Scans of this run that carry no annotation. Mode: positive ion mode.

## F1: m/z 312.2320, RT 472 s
66.9836(11%)  81.0759(11%)  93.0692(11%)  107.0904(17%)  117.0668(8%)  156.8799(11%)  159.1185(12%)  164.0672(8%)
172.0907(15%)  172.9893(9%)  181.1189(9%)  191.1178(12%)  197.2011(13%)  207.1030(20%)  225.1053(33%)  225.1160(13%)
251.1413(12%)  253.1064(100%)  260.0411(10%)  266.1165(12%)  267.1207(16%)  268.2543(9%)  268.2660(21%)  282.1401(12%)
284.2160(14%)  285.1398(53%)  294.2260(18%)  297.2581(9%)

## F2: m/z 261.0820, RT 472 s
91.0535(5%)  95.0493(4%)  103.0574(15%)  103.0620(5%)  105.0320(35%)  105.0393(24%)  106.0406(5%)  115.0569(4%)
123.0433(5%)  128.0618(9%)  129.0723(29%)  131.0456(19%)  131.0573(11%)  142.0829(6%)  145.1032(5%)  153.0705(9%)
153.0780(7%)  154.0820(7%)  155.0854(63%)  157.1071(8%)  159.0449(100%)  165.0774(4%)  173.0925(6%)  183.0817(15%)
184.0811(3%)  232.1149(9%)  233.1210(4%)  247.1359(6%)

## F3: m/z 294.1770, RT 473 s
79.0557(38%)  105.0325(33%)  108.0605(32%)  119.0848(39%)  125.0266(25%)  137.0580(36%)  145.1135(77%)  152.1213(31%)
157.1111(33%)  165.0736(29%)  175.0803(32%)  175.1115(100%)  185.0941(30%)  200.1376(25%)  203.1212(62%)  207.1109(27%)
207.1226(31%)  208.1210(56%)  210.1270(40%)  217.1694(52%)  239.0954(32%)  250.1543(28%)  251.1752(37%)  253.1588(43%)
266.1995(24%)  276.1896(53%)  279.1425(29%)  280.6902(54%)

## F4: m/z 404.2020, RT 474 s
139.0441(3%)  147.1256(4%)  157.0995(5%)  170.1274(4%)  175.1108(12%)  176.1156(3%)  203.1096(100%)  204.1111(9%)
207.1251(3%)  207.1412(3%)  207.1473(5%)  217.1223(7%)  231.0988(6%)  235.1310(24%)  235.1433(26%)  245.1259(6%)
263.0843(3%)  263.1295(88%)  264.1330(10%)  264.1464(6%)  267.1590(8%)  295.1606(6%)  296.1559(3%)  327.1891(4%)
328.1790(3%)  359.1299(3%)  370.1987(3%)  404.2000(3%)

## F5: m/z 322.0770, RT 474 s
91.0553(79%)  95.0874(46%)  96.0879(49%)  107.0897(56%)  133.1027(46%)  148.1136(93%)  149.0234(58%)  151.0375(56%)
171.0632(81%)  175.1045(100%)  200.1117(77%)  205.0827(53%)  209.0817(53%)  211.1365(65%)  222.0422(49%)  235.1141(63%)
241.0531(58%)  245.1226(56%)  248.1212(86%)  262.2152(51%)  265.1952(49%)  277.1731(60%)  282.1415(56%)  282.1836(84%)
285.0009(53%)  287.2616(51%)  304.2466(86%)  308.0648(51%)

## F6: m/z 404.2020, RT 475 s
113.0653(5%)  157.1026(4%)  158.1083(6%)  175.1095(17%)  175.1170(6%)  177.1053(4%)  203.1073(58%)  204.1184(6%)
207.1360(4%)  211.0525(5%)  213.0902(5%)  217.1237(4%)  223.1877(4%)  231.0994(30%)  233.1645(9%)  235.1323(69%)
236.1373(8%)  263.1283(100%)  264.1269(9%)  267.1631(13%)  295.1666(5%)  322.1625(4%)  327.1758(5%)  329.2475(6%)
359.2478(4%)  363.1896(6%)  376.1845(4%)  383.7110(6%)

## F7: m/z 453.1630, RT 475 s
89.0601(10%)  149.0227(100%)  149.0345(39%)  151.0692(12%)  152.0889(18%)  188.0723(34%)  195.0738(12%)  198.1387(18%)
207.0665(43%)  210.1522(12%)  230.1190(68%)  231.0406(9%)  238.1665(9%)  248.1336(16%)  277.0026(10%)  277.1095(9%)
281.0996(30%)  288.1576(36%)  289.1142(19%)  289.1266(15%)  303.1249(11%)  307.1241(9%)  330.1445(13%)  336.0890(86%)
336.1032(54%)  412.1701(9%)  433.9355(16%)  435.3260(10%)

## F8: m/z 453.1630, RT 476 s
130.0273(12%)  136.0646(10%)  136.9138(11%)  149.0240(74%)  207.0624(50%)  230.1201(74%)  236.0685(8%)  239.1556(11%)
248.1398(10%)  257.1584(14%)  281.0957(20%)  281.1148(20%)  289.1188(27%)  303.1099(9%)  303.1329(9%)  329.2406(7%)
336.0856(100%)  355.0813(10%)  363.1712(9%)  367.1381(9%)  368.1467(9%)  370.9562(7%)  371.0763(12%)  372.2663(7%)
392.4244(8%)  393.2645(7%)  413.1700(12%)  413.2781(8%)

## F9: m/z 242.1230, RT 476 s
81.0700(6%)  95.0849(5%)  95.0908(9%)  106.0690(3%)  144.0877(7%)  152.0645(4%)  155.0893(4%)  157.1020(3%)
161.0190(5%)  172.0661(3%)  185.1207(5%)  186.0887(4%)  186.1023(6%)  194.1041(4%)  195.1079(4%)  198.0903(4%)
200.1080(100%)  201.1105(22%)  208.1141(4%)  209.1212(18%)  210.1267(5%)  212.1039(33%)  212.1142(16%)  212.1462(5%)
213.1144(8%)  214.1217(10%)  224.1434(3%)  227.1328(9%)

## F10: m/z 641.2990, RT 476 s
241.1155(34%)  262.1812(27%)  285.1503(29%)  337.2310(46%)  340.2921(28%)  407.7365(25%)  410.1835(45%)  439.3608(32%)
453.1856(100%)  454.1957(76%)  496.2678(29%)  538.2307(25%)  538.5963(32%)  553.1666(26%)  565.2833(25%)  579.3408(38%)
597.3656(25%)  601.0247(48%)  624.3146(29%)

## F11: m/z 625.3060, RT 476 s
107.9641(8%)  179.0535(7%)  211.0900(11%)  229.0911(8%)  265.2255(10%)  281.1467(8%)  350.6657(7%)  351.1411(9%)
351.1603(24%)  354.1684(8%)  394.6761(11%)  397.2266(7%)  404.9154(8%)  437.2148(70%)  463.1592(7%)  466.0514(7%)
467.0554(7%)  485.9659(9%)  489.1970(10%)  501.6665(8%)  528.0946(7%)  537.9870(7%)  565.3076(11%)  575.3123(8%)
579.3465(100%)  581.6055(8%)  586.9605(8%)  599.8202(34%)

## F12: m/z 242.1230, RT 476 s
69.0701(2%)  109.1012(2%)  115.0584(2%)  129.0682(2%)  144.0811(2%)  157.0898(4%)  171.0735(4%)  172.0777(2%)
172.0907(3%)  172.1154(2%)  186.1277(2%)  198.0865(2%)  200.1094(100%)  201.0731(2%)  201.1073(7%)  201.1178(9%)
208.1153(2%)  209.1078(2%)  209.1200(8%)  212.1071(25%)  213.1105(2%)  214.1187(4%)  214.1333(6%)  224.1498(4%)
226.1563(2%)  227.1247(3%)  228.1835(4%)  242.1247(2%)

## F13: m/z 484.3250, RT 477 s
101.0606(100%)  102.0620(5%)  133.0986(6%)  222.1693(3%)  233.1773(3%)  241.0471(3%)  246.2072(9%)  269.1454(6%)
274.1973(4%)  278.1794(4%)  280.0888(6%)  288.1178(4%)  289.1628(3%)  307.1385(3%)  347.0664(4%)  370.6507(4%)
384.1664(13%)  391.1559(3%)  401.1672(3%)  416.1797(4%)  425.1655(5%)  427.1845(5%)  427.2015(4%)  439.2501(11%)
441.2551(3%)  462.9818(5%)  467.2109(4%)  467.2680(5%)

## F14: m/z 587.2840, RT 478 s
115.0803(33%)  117.0823(35%)  117.0954(43%)  176.1374(40%)  177.0878(40%)  229.1151(40%)  255.1326(35%)  260.1490(33%)
274.0327(35%)  332.1641(38%)  335.9071(35%)  346.0998(37%)  352.1749(35%)  366.1573(58%)  401.2115(35%)  407.6838(38%)
420.4574(42%)  440.2098(52%)  443.1299(55%)  465.9642(45%)  505.1909(88%)  529.2595(37%)  542.0968(42%)  551.2576(37%)
558.3089(48%)  558.7796(77%)  578.2888(40%)  578.7957(100%)

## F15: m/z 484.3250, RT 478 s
95.0907(3%)  101.0589(100%)  166.1596(4%)  184.0676(3%)  202.9638(3%)  228.0196(3%)  251.1778(4%)  254.2243(3%)
255.0660(7%)  262.9698(3%)  265.1433(3%)  276.1091(3%)  283.1728(3%)  287.1418(3%)  325.1180(3%)  325.1624(3%)
360.2208(4%)  364.0944(3%)  366.1914(3%)  369.0824(3%)  381.9223(3%)  425.1797(3%)  436.2563(3%)  439.2259(3%)
439.2590(4%)  440.2004(4%)  467.7007(3%)  484.3224(9%)

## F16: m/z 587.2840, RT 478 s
104.0778(37%)  114.0909(36%)  115.0731(34%)  133.0819(41%)  258.1881(42%)  285.8911(34%)  303.3143(58%)  305.1557(37%)
340.0834(36%)  355.0065(36%)  371.1502(41%)  392.2459(58%)  403.8879(53%)  404.8786(41%)  427.2451(36%)  428.2365(37%)
429.2103(42%)  431.1247(53%)  505.0712(36%)  515.8977(41%)  518.1934(37%)  525.3002(81%)  537.0178(63%)  550.1326(36%)
558.8054(100%)  559.7986(53%)  570.2444(66%)  578.2492(59%)

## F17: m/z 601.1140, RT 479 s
117.0915(9%)  121.0314(1%)  149.0168(1%)  149.0261(3%)  171.0063(12%)  173.0865(1%)  175.1299(3%)  175.1389(4%)
190.0637(2%)  207.0670(30%)  229.0479(100%)  230.0507(10%)  230.0630(2%)  233.1927(2%)  248.1967(1%)  305.1653(1%)
320.2212(1%)  344.0985(1%)  387.1993(1%)  413.1187(6%)  435.1059(10%)  435.1302(2%)  438.9330(2%)  513.3177(2%)
542.1772(2%)  550.8343(1%)  552.2569(1%)  556.9785(1%)

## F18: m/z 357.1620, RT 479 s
107.0881(1%)  119.0926(1%)  121.0669(2%)  121.0989(2%)  121.1062(1%)  135.0830(4%)  144.0963(1%)  149.0961(7%)
149.1335(6%)  159.1188(8%)  163.1090(2%)  177.1272(76%)  178.1306(5%)  187.1160(4%)  188.1168(1%)  205.1223(100%)
206.1270(7%)  215.1030(2%)  219.1389(2%)  233.1200(6%)  237.1496(11%)  265.1446(5%)  276.1491(1%)  317.2122(1%)
320.1843(1%)  340.3009(2%)

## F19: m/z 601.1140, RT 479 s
117.0915(4%)  149.0161(1%)  149.0248(6%)  149.0353(4%)  171.0076(4%)  171.1003(2%)  175.1303(1%)  207.0655(20%)
219.1657(1%)  229.0487(100%)  230.0479(6%)  230.0635(2%)  233.1712(1%)  334.0231(2%)  413.1245(8%)  414.1322(2%)
435.1072(4%)

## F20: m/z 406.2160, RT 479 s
177.1275(21%)  178.1318(2%)  205.1228(72%)  206.1212(4%)  206.1311(5%)  215.1078(1%)  219.1397(2%)  233.1185(12%)
233.1290(3%)  234.1290(1%)  237.1478(25%)  238.1496(1%)  265.1441(100%)  266.1471(8%)  269.1747(13%)  270.1797(2%)
297.1694(5%)  329.1969(1%)

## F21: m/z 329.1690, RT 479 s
107.0858(3%)  117.0744(3%)  121.0974(2%)  131.0878(3%)  133.1000(3%)  135.0795(3%)  135.0853(4%)  149.0897(4%)
149.0974(3%)  149.1331(8%)  159.1165(13%)  160.1198(4%)  163.1254(3%)  177.1279(100%)  178.1349(4%)  187.1037(5%)
205.1240(59%)  206.1230(5%)  206.1330(6%)  233.1301(3%)  237.1471(2%)  237.1616(6%)  238.1521(2%)  247.1472(2%)
248.1460(3%)  249.1262(3%)  289.1607(3%)  300.1352(3%)

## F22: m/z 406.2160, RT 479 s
121.1008(1%)  177.1272(19%)  178.1314(2%)  187.1212(2%)  205.1226(70%)  206.1272(3%)  209.1548(1%)  219.1380(2%)
233.1190(13%)  234.1224(2%)  237.1501(23%)  238.1506(1%)  238.1603(2%)  265.1437(100%)  266.1470(14%)  269.1755(13%)
270.1806(2%)  297.1698(5%)  329.1928(1%)

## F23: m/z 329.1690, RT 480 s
105.0716(5%)  121.0665(2%)  121.0996(11%)  121.1075(7%)  131.0825(3%)  135.0820(7%)  135.1225(3%)  149.0953(4%)
149.1042(2%)  149.1339(14%)  149.1440(4%)  159.1167(9%)  163.1111(4%)  177.1298(100%)  178.1315(5%)  178.1401(4%)
187.1133(3%)  205.1237(86%)  206.1257(9%)  206.1359(3%)  209.1570(6%)  223.1079(2%)  233.1231(3%)  237.1502(4%)
240.1346(2%)  248.1291(5%)  265.1397(5%)  312.2644(4%)

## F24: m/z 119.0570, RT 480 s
58.0639(4%)  65.0394(31%)  77.0372(18%)  77.0432(16%)  78.0423(9%)  78.0477(21%)  90.0430(3%)  91.0537(100%)
92.0619(6%)  92.0676(7%)  93.0584(3%)  93.0670(5%)  102.0389(3%)  102.0506(3%)  103.0477(3%)  103.0570(19%)
104.0591(8%)  104.0631(3%)  105.0685(7%)  115.0501(3%)  115.0596(8%)  116.0654(3%)  117.0633(3%)  117.0714(8%)
117.0773(4%)

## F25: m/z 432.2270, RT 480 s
87.0419(2%)  91.0527(2%)  103.0522(3%)  104.0641(2%)  107.0857(6%)  108.0917(4%)  112.1181(3%)  113.1191(3%)
119.0870(100%)  120.0963(3%)  135.0789(18%)  135.0854(18%)  136.0804(4%)  141.0631(2%)  147.0615(2%)  166.0446(3%)
177.1330(6%)  181.0989(2%)  205.1178(5%)  233.1117(3%)  237.1443(3%)  247.1786(2%)  265.1321(3%)  265.1438(8%)
265.1588(2%)  297.1763(2%)  416.3377(2%)  432.2215(3%)

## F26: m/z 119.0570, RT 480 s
50.0139(5%)  59.0690(10%)  65.0414(25%)  76.0307(9%)  77.0383(14%)  77.0431(21%)  77.0489(12%)  78.0434(5%)
78.0505(14%)  79.0545(16%)  91.0527(47%)  91.0576(100%)  92.0613(10%)  93.0776(17%)  102.0437(5%)  103.0546(46%)
103.0609(12%)  104.0468(6%)  104.0642(42%)  105.0637(5%)  105.0695(5%)  115.0537(29%)  115.0599(5%)  116.0643(11%)
117.0675(16%)

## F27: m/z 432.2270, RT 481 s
85.0273(3%)  91.0537(6%)  98.0626(4%)  103.0564(3%)  107.0879(3%)  119.0867(100%)  120.0913(4%)  129.0572(4%)
129.0631(3%)  135.0770(16%)  135.0842(30%)  145.1053(5%)  205.1260(3%)  233.1160(4%)  237.1473(8%)  237.1573(4%)
265.1439(14%)  266.1548(3%)  300.1439(3%)  319.0949(3%)  345.0975(4%)  347.1708(6%)  351.2500(5%)  365.2370(3%)
372.1862(3%)  375.2317(3%)  388.2823(3%)  391.2163(3%)

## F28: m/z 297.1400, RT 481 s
95.0854(10%)  97.0721(7%)  105.0752(17%)  107.0867(17%)  116.0572(6%)  119.0860(26%)  119.0907(10%)  121.1006(10%)
121.1098(9%)  123.1137(6%)  131.0833(10%)  133.1028(9%)  135.0805(12%)  144.0958(7%)  149.1003(23%)  149.1361(23%)
156.0889(6%)  159.1226(16%)  160.1152(17%)  161.1328(7%)  163.1121(11%)  167.0075(6%)  177.1288(100%)  178.1271(15%)
205.1185(14%)  205.1304(43%)  240.0945(7%)  263.1466(7%)

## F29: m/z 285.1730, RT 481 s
85.0612(98%)  91.0583(88%)  92.0565(64%)  96.0866(45%)  133.1033(100%)  137.0961(48%)  170.0989(64%)  171.1246(48%)
177.1290(52%)  179.1373(88%)  181.0849(62%)  184.1335(52%)  196.1119(48%)  197.1331(55%)  198.1435(60%)  199.1406(62%)
209.0581(55%)  223.2023(52%)  225.1284(48%)  225.1362(57%)  226.9605(48%)  239.1813(48%)  242.1944(67%)  244.0927(48%)
255.2012(52%)  267.1703(50%)  268.1651(48%)  270.1558(52%)

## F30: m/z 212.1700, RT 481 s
57.0687(5%)  69.0697(4%)  74.0542(4%)  74.0621(6%)  79.0612(12%)  83.0917(14%)  85.1019(5%)  88.0775(37%)
88.9562(15%)  89.0811(7%)  89.9083(10%)  102.0847(5%)  104.0514(6%)  120.0374(4%)  129.0745(6%)  130.1194(67%)
130.1262(100%)  130.9334(6%)  131.1244(11%)  131.1299(13%)  142.0754(10%)  143.0213(4%)  144.0811(6%)  164.9128(5%)
165.1088(4%)  170.0979(11%)  180.0879(4%)  187.0622(4%)

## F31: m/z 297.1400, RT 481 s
105.0705(7%)  105.0758(4%)  107.0882(6%)  112.0344(3%)  119.0856(7%)  131.0831(5%)  131.0901(16%)  133.0656(12%)
135.0801(11%)  135.1224(3%)  149.0961(7%)  149.1250(7%)  149.1323(16%)  156.0558(3%)  159.1132(6%)  159.1237(18%)
174.0717(4%)  177.1280(100%)  183.1195(4%)  187.1174(9%)  205.1217(24%)  205.1307(9%)  206.1234(15%)  211.0828(3%)
224.1463(5%)  233.1242(6%)  280.1308(3%)  280.2154(4%)

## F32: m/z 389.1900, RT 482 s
105.0750(11%)  161.0958(15%)  177.1271(20%)  185.1381(10%)  205.1218(100%)  209.1660(17%)  212.8876(9%)  214.0938(11%)
233.1148(11%)  233.1264(9%)  237.1484(36%)  249.1646(8%)  261.8155(9%)  265.1443(23%)  267.1283(13%)  281.1432(16%)
290.1714(9%)  307.2250(11%)  320.2160(8%)  328.2459(11%)  345.2298(8%)  345.3071(8%)  349.1689(20%)  353.2247(13%)
371.2126(19%)  371.3123(16%)  372.1938(8%)  373.2272(8%)

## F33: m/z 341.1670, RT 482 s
85.0280(7%)  93.0732(5%)  111.0053(12%)  121.0575(4%)  123.0824(6%)  139.0035(100%)  150.1344(5%)  156.1105(4%)
157.0144(21%)  164.0814(7%)  171.0729(5%)  171.0894(6%)  174.0906(4%)  193.1070(4%)  223.9012(4%)  229.0862(7%)
234.7801(4%)  252.2328(6%)  253.1581(4%)  255.0575(6%)  261.1250(8%)  265.1783(10%)  271.1316(6%)  272.0969(5%)
279.0115(7%)  285.0832(5%)  301.1922(7%)  324.2611(9%)

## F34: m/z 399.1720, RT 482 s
97.0408(6%)  100.1113(6%)  115.0815(6%)  141.9715(11%)  152.9992(7%)  181.0832(6%)  206.0923(10%)  206.1015(7%)
211.0684(7%)  212.1639(6%)  225.0765(12%)  235.1398(8%)  247.7186(5%)  267.1204(36%)  269.7802(8%)  283.1155(42%)
283.1293(8%)  285.1539(8%)  297.1323(35%)  298.1370(8%)  311.6754(6%)  327.1411(100%)  327.1574(19%)  328.1443(32%)
343.1363(56%)  343.1586(26%)  343.1888(8%)  344.1523(9%)

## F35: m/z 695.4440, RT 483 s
255.9568(31%)  263.8049(36%)  264.1377(88%)  295.1560(31%)  318.9906(51%)  335.1494(36%)  346.1565(33%)  359.1458(40%)
385.1409(36%)  389.1525(33%)  392.4109(39%)  411.2067(61%)  417.2492(34%)  494.2957(66%)  559.6163(45%)  575.3203(46%)
613.9997(33%)  615.2639(39%)  649.2894(39%)  655.4318(100%)  659.0278(69%)

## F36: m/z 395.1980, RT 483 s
82.0742(48%)  123.1006(62%)  124.0397(52%)  124.9891(71%)  135.0861(69%)  183.0547(81%)  199.1531(60%)  208.1335(60%)
209.1357(46%)  214.9875(46%)  215.1478(88%)  216.1096(54%)  231.1763(48%)  243.1187(100%)  244.2095(56%)  247.9581(50%)
253.1313(48%)  266.2869(73%)  267.0248(46%)  273.1383(60%)  279.1681(77%)  296.1334(71%)  296.1657(56%)  296.9313(79%)
299.2715(58%)  309.1687(69%)  311.1377(50%)  367.2334(77%)

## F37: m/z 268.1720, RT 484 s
72.0882(18%)  77.0367(20%)  81.0720(43%)  95.0935(99%)  109.1085(24%)  123.1227(19%)  125.9813(28%)  130.0770(28%)
143.1860(21%)  149.1025(36%)  163.1462(23%)  171.1034(18%)  172.1040(19%)  172.1109(25%)  177.1227(18%)  186.0632(19%)
195.1150(20%)  211.0953(22%)  218.1979(19%)  224.0710(30%)  225.1490(19%)  239.0610(50%)  239.1750(35%)  241.1143(33%)
252.1010(52%)  253.1939(58%)  254.1672(35%)  268.1717(100%)

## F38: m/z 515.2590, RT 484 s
177.1141(44%)  212.1716(34%)  240.0896(33%)  244.1250(41%)  264.0226(37%)  287.1480(100%)  299.1540(82%)  309.2007(48%)
319.0573(34%)  330.2215(34%)  333.1877(32%)  338.9535(36%)  357.1029(33%)  365.2325(33%)  367.2243(34%)  376.0247(38%)
401.1787(37%)  403.2838(36%)  413.2560(41%)  433.6577(36%)  434.1815(53%)  453.1782(33%)  470.2464(45%)  479.2704(56%)
481.2069(33%)  491.0846(67%)  493.3029(45%)  497.2983(40%)

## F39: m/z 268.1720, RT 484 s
85.1031(100%)  95.0847(48%)  98.1089(40%)  104.0204(34%)  107.0846(45%)  109.1019(64%)  121.1055(34%)  138.1458(40%)
143.0932(41%)  149.1351(51%)  159.1267(40%)  160.9901(43%)  177.1283(55%)  177.1386(30%)  180.9799(34%)  194.1133(70%)
205.0632(47%)  211.2157(77%)  212.1512(37%)  213.0930(76%)  218.2063(33%)  223.0673(52%)  225.1202(37%)  234.1219(37%)
237.1489(34%)  240.1689(37%)  241.1919(93%)  253.1125(31%)

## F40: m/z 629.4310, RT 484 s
59.0475(52%)  157.1221(44%)  214.1467(40%)  233.1708(40%)  257.1519(42%)  269.1308(40%)  279.1760(60%)  302.1525(92%)
306.1401(54%)  323.6738(84%)  336.1702(64%)  337.1778(88%)  345.0624(50%)  413.1288(54%)  415.1148(48%)  458.2530(50%)
500.7684(56%)  534.2012(100%)  539.1195(44%)  541.0644(58%)  543.1283(44%)  543.4921(46%)  545.7944(60%)  584.1824(44%)
589.8323(42%)  593.2545(52%)  600.3014(44%)  601.2630(70%)

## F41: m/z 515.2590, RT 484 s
112.1133(69%)  214.0896(57%)  242.1844(50%)  246.1444(57%)  251.1067(60%)  262.8678(52%)  275.9055(50%)  277.1382(50%)
277.1997(60%)  284.0677(62%)  287.1325(62%)  305.0587(55%)  311.0881(50%)  333.2092(57%)  369.0623(60%)  387.3517(86%)
396.3253(79%)  407.0287(100%)  421.4135(57%)  429.0871(74%)  443.2512(55%)  454.2325(76%)  466.2096(60%)  471.2769(57%)
474.2241(57%)  482.0583(62%)  483.1940(57%)  497.1664(57%)

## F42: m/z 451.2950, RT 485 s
268.2640(100%)  269.2691(12%)  295.2762(3%)  296.2820(1%)  411.2029(14%)

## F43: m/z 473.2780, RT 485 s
106.0665(3%)  119.0620(3%)  121.0665(2%)  133.0901(4%)  133.0992(4%)  142.1592(2%)  171.0322(2%)  206.0476(100%)
207.0422(6%)  250.1207(2%)  268.2641(81%)  268.2739(26%)  269.2628(12%)  283.1897(2%)  295.0904(4%)  305.1538(2%)
313.3147(3%)  313.3287(4%)  335.2950(4%)  335.3208(12%)  336.3085(5%)  336.3243(8%)  410.1328(3%)  413.1379(3%)
413.1696(4%)  414.7996(2%)  415.2995(3%)  455.2699(4%)

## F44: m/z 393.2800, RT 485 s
109.0711(9%)  113.0907(5%)  126.0528(27%)  164.0650(7%)  167.0234(5%)  169.0133(5%)  175.0264(8%)  199.1460(4%)
236.9654(6%)  251.0722(5%)  251.1626(4%)  255.1212(5%)  268.2623(25%)  268.2713(19%)  270.1547(9%)  290.2490(20%)
290.2654(15%)  290.8489(8%)  294.1899(6%)  307.1672(14%)  311.1476(9%)  312.1967(19%)  334.1868(8%)  335.3027(100%)
336.3069(29%)  352.1992(5%)  377.2781(4%)  393.2745(39%)

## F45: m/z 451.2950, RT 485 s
268.2632(100%)  269.2678(12%)  295.2740(6%)  411.1997(14%)  451.2909(2%)

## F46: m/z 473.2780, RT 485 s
188.0363(11%)  201.0765(8%)  206.0389(29%)  206.0476(75%)  207.0460(10%)  211.2121(5%)  212.1784(5%)  234.8594(7%)
237.0963(5%)  268.2586(100%)  268.2732(77%)  269.2722(16%)  271.0905(4%)  272.0717(8%)  275.1701(9%)  300.2426(6%)
302.1121(4%)  302.7183(7%)  309.1885(4%)  310.9482(5%)  328.1891(8%)  335.3000(18%)  335.3134(13%)  346.7294(4%)
362.2617(4%)  399.2229(8%)  414.1627(5%)  442.1316(4%)

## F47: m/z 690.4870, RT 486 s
59.0467(20%)  76.0496(9%)  89.0675(11%)  117.0912(100%)  119.0504(11%)  175.1301(58%)  175.1382(57%)  191.1283(9%)
231.1549(8%)  233.1765(35%)  268.1914(9%)  291.2213(13%)  325.2221(8%)  389.1788(13%)  408.3253(10%)  409.1931(10%)
412.2020(11%)  423.3058(8%)  572.7431(9%)  589.7614(10%)  623.3537(9%)  631.4274(8%)  640.3096(17%)  645.2282(15%)
649.3317(11%)  672.2748(11%)  673.4824(21%)  690.4954(12%)

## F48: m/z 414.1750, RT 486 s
108.9956(32%)  109.0685(28%)  119.0868(36%)  145.0167(30%)  150.0359(54%)  163.0828(48%)  200.1660(29%)  212.2384(38%)
217.1599(30%)  225.1174(29%)  234.7489(45%)  237.0887(49%)  249.0483(29%)  251.0726(30%)  264.1630(59%)  271.1749(36%)
273.1723(29%)  291.1668(41%)  297.1010(49%)  298.0500(52%)  325.2804(30%)  333.1689(30%)  333.8746(44%)  350.6641(100%)
356.0924(42%)  363.8268(30%)  365.1706(33%)  374.1708(30%)

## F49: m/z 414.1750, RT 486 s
80.0296(36%)  93.0673(34%)  104.0586(34%)  119.0803(36%)  121.0621(75%)  125.0310(47%)  149.0291(63%)  149.1563(36%)
161.0634(49%)  189.0608(46%)  207.0941(49%)  226.0717(41%)  234.0734(42%)  243.0923(42%)  255.2104(51%)  255.8204(56%)
261.1045(42%)  291.8226(36%)  294.1480(46%)  308.1683(46%)  309.1896(59%)  327.1737(36%)  332.1369(100%)  332.8582(41%)
370.2064(44%)  373.2029(51%)  374.2012(51%)  397.2341(78%)

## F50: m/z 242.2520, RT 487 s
105.0396(33%)  106.0649(34%)  109.0984(47%)  109.1044(70%)  111.0489(30%)  130.0832(49%)  130.0916(72%)  147.0491(39%)
157.0950(31%)  158.1041(56%)  162.0928(34%)  164.0733(34%)  166.0691(34%)  169.1004(41%)  173.0862(80%)  175.1345(30%)
185.1258(47%)  196.1131(47%)  199.1029(99%)  200.1046(54%)  208.1172(47%)  209.1223(33%)  212.1141(100%)  213.0359(83%)
214.0822(44%)  214.1195(43%)  223.0396(50%)  224.1422(72%)

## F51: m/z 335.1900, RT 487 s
97.0682(53%)  107.0845(66%)  132.9953(89%)  148.1123(66%)  157.0959(53%)  164.1060(55%)  167.0943(53%)  179.0577(68%)
185.1289(55%)  189.1270(58%)  191.0669(87%)  191.1680(58%)  200.1044(53%)  205.0794(53%)  205.9957(53%)  211.8465(53%)
237.1441(53%)  249.0941(71%)  249.1527(55%)  253.1342(58%)  263.1615(100%)  271.1236(68%)  274.1123(63%)  279.2019(82%)
285.2184(66%)  292.1178(66%)  295.1266(79%)  295.1872(100%)

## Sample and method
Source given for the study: cover crops
Preparation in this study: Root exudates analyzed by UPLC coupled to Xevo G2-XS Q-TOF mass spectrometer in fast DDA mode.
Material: root exudate
Study: CoverCrop RootExudates LCMS/MS DDA
Repository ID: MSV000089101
